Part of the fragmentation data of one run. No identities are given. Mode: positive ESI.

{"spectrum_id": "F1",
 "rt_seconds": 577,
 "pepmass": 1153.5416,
 "ions": [[89.061, 31], [119.054, 43], [133.087, 100], [147.049, 62], [159.103, 25], [163.080, 47], [177.114, 42], [189.095, 22], [207.106, 54], [251.131, 42]]}

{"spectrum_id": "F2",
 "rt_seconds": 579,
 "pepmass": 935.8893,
 "ions": [[89.061, 64], [119.053, 100], [133.088, 75], [147.049, 88], [163.080, 66], [207.105, 82], [225.045, 29], [233.120, 37], [239.096, 30], [251.131, 52]]}

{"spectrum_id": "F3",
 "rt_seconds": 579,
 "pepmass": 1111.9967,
 "ions": [[89.061, 52], [119.053, 71], [133.087, 100], [147.048, 69], [163.079, 73], [177.113, 69], [189.095, 45], [207.105, 91], [251.131, 76], [1111.992, 37]]}

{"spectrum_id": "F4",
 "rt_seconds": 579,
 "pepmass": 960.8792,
 "ions": [[89.061, 14], [119.053, 20], [133.088, 42], [147.048, 17], [163.079, 26], [177.112, 15], [207.105, 32], [225.044, 12], [959.378, 75], [960.881, 100]]}

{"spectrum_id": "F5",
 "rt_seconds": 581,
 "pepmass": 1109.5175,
 "ions": [[89.061, 36], [119.054, 48], [133.087, 100], [147.049, 52], [159.101, 22], [163.079, 55], [177.113, 39], [189.095, 28], [207.106, 71], [251.132, 50]]}

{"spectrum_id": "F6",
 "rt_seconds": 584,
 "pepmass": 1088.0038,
 "ions": [[89.062, 25], [119.054, 38], [133.088, 100], [147.048, 43], [163.079, 38], [177.113, 49], [189.096, 24], [207.105, 71], [239.095, 18], [251.132, 54]]}

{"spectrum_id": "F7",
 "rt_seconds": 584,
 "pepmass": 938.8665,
 "ions": [[89.061, 11], [119.054, 27], [133.087, 22], [147.048, 19], [163.080, 11], [167.058, 10], [177.112, 15], [207.106, 22], [251.131, 17], [938.866, 100]]}

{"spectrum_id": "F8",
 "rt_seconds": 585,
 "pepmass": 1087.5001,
 "ions": [[89.061, 31], [119.054, 59], [133.087, 100], [147.049, 52], [159.103, 31], [163.079, 54], [177.113, 47], [189.095, 40], [207.105, 86], [251.132, 51]]}

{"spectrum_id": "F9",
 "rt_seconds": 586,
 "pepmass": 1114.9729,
 "ions": [[89.061, 26], [133.088, 61], [147.048, 33], [163.080, 32], [177.113, 39], [207.105, 53], [251.132, 30], [1111.990, 30], [1112.990, 26], [1114.971, 100]]}

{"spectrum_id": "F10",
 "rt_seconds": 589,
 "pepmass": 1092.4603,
 "ions": [[89.061, 24], [119.053, 31], [133.087, 56], [147.048, 32], [163.079, 35], [177.113, 27], [189.095, 19], [207.106, 41], [251.131, 30], [1092.459, 100]]}

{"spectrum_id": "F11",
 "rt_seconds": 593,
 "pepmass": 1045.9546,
 "ions": [[89.061, 45], [119.053, 56], [133.087, 100], [147.049, 53], [163.079, 52], [177.114, 31], [189.095, 39], [207.105, 79], [233.122, 24], [251.133, 41]]}

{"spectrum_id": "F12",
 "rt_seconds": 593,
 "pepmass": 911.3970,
 "ions": [[89.061, 43], [119.053, 97], [133.087, 91], [147.048, 69], [163.079, 86], [167.057, 37], [177.112, 55], [207.105, 100], [239.095, 35], [251.129, 54]]}

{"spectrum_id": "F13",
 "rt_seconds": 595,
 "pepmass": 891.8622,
 "ions": [[89.061, 54], [119.056, 100], [133.088, 93], [147.048, 95], [159.105, 46], [163.079, 42], [207.104, 91], [239.094, 54], [255.229, 38], [888.668, 41]]}

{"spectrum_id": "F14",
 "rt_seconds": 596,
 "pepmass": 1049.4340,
 "ions": [[89.061, 14], [133.086, 16], [147.047, 14], [163.078, 27], [167.058, 12], [207.104, 20], [251.129, 12], [1047.430, 60], [1047.926, 100], [1049.433, 62]]}

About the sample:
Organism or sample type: Homo sapiens
Acquired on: maXis
This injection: clinical group: transplant recipients, chronic illness; time: clinic visit; treatment: immunosuppressant therapy after organ transplant; method: reverse phase C18, ESI positive, maXis Impact HD; extract: methanol 100%; side: Right; material: face skin swab
Dataset: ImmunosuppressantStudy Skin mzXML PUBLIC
